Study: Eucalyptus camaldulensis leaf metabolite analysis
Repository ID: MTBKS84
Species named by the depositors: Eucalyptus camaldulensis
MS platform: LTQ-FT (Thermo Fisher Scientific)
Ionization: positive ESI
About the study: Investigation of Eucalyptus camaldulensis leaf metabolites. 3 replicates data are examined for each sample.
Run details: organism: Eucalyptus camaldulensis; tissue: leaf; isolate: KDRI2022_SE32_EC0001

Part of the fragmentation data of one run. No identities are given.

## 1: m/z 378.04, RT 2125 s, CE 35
large (20-100%): 309.95

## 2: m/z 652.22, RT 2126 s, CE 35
large (20-100%): 325.09, 351.29, 482.59, 483.43, 484.33, 485.13, 490.40, 576.03, 577.12, 608.26, 625.43, 634.34, 635.34
medium (5-20%): 326.18

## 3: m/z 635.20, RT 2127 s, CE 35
large (20-100%): 473.31, 531.21, 617.19
medium (5-20%): 221.15, 277.20, 369.31, 395.35, 407.17, 471.29, 474.20, 529.35, 591.20, 603.21, 605.36

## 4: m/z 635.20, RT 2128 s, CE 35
large (20-100%): 471.26, 531.23, 617.23
medium (5-20%): 277.02, 411.26, 415.31, 441.32, 455.31, 465.25, 473.30, 529.24, 532.23, 591.38, 603.34

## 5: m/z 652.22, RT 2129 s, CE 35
large (20-100%): 483.17, 484.13, 489.27, 490.27, 501.15, 577.20, 608.35, 634.12, 635.29
medium (5-20%): 409.21, 424.08, 469.20, 471.70, 581.39

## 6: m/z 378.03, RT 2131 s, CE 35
large (20-100%): 309.97

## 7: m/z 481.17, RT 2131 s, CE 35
large (20-100%): 319.14, 369.21, 445.17, 463.12
medium (5-20%): 273.17, 291.08, 301.17, 317.13, 335.10, 351.20, 427.09, 437.23

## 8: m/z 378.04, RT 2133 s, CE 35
large (20-100%): 309.97

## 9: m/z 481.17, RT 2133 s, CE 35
large (20-100%): 319.18, 427.09, 445.07, 463.13
medium (5-20%): 291.10, 301.12, 317.20, 351.25, 369.22
small (0-5%): 273.21

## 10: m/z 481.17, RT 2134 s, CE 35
large (20-100%): 319.13, 427.17, 445.14, 463.16
medium (5-20%): 291.07, 301.19, 317.03, 369.12

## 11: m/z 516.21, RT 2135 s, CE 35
large (20-100%): 427.18, 463.16, 480.71, 498.21, 499.31
medium (5-20%): 335.24, 346.83, 354.38, 384.14, 445.17, 454.38, 470.33, 472.33, 506.71

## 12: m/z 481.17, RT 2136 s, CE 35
large (20-100%): 319.06, 427.18, 445.05, 463.13
medium (5-20%): 291.13, 301.10, 317.11

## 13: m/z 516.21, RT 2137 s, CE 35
large (20-100%): 310.37, 311.29, 319.18, 384.12, 427.09, 437.90, 444.07, 445.19, 454.31, 463.13, 470.35, 480.59, 481.23, 498.13

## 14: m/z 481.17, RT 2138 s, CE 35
large (20-100%): 319.04, 427.19, 445.07, 463.16
medium (5-20%): 291.18, 301.14, 317.10, 369.22
small (0-5%): 273.19, 437.33

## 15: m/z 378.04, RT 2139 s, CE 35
large (20-100%): 309.96

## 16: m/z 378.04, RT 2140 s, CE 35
large (20-100%): 309.98

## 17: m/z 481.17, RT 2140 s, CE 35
large (20-100%): 317.09, 319.18, 335.18, 435.18, 445.25, 463.13
medium (5-20%): 301.15, 349.26, 369.16, 374.85, 419.18, 437.22, 440.06, 443.34

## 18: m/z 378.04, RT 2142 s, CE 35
large (20-100%): 309.98

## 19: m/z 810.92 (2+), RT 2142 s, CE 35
large (20-100%): 666.08, 679.83, 680.45, 722.69, 736.37, 737.02, 788.09, 1164.51
medium (5-20%): 793.57, 994.51, 1065.46, 1165.52, 1221.59, 1222.55

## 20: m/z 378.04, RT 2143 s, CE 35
large (20-100%): 309.98

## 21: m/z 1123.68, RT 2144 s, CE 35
large (20-100%): 1065.60, 1105.63
medium (5-20%): 994.64

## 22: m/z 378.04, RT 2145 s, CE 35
large (20-100%): 309.98

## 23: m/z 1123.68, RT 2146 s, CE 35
large (20-100%): 1065.58, 1105.64
medium (5-20%): 994.58
small (0-5%): 1037.63

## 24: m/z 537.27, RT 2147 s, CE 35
large (20-100%): 369.19

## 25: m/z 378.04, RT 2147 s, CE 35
large (20-100%): 309.99

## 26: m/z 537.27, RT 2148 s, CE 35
large (20-100%): 369.17

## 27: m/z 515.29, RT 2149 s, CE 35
large (20-100%): 353.22, 383.27, 497.11
medium (5-20%): 282.22, 333.08, 347.16, 395.09, 431.22, 444.40, 453.38, 479.28
small (0-5%): 387.32, 443.45, 455.27

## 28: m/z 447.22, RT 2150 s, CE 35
large (20-100%): 315.27
medium (5-20%): 275.06, 335.18

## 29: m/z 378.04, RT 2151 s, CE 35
large (20-100%): 309.97

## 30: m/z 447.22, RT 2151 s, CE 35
large (20-100%): 315.16
medium (5-20%): 275.13, 335.25
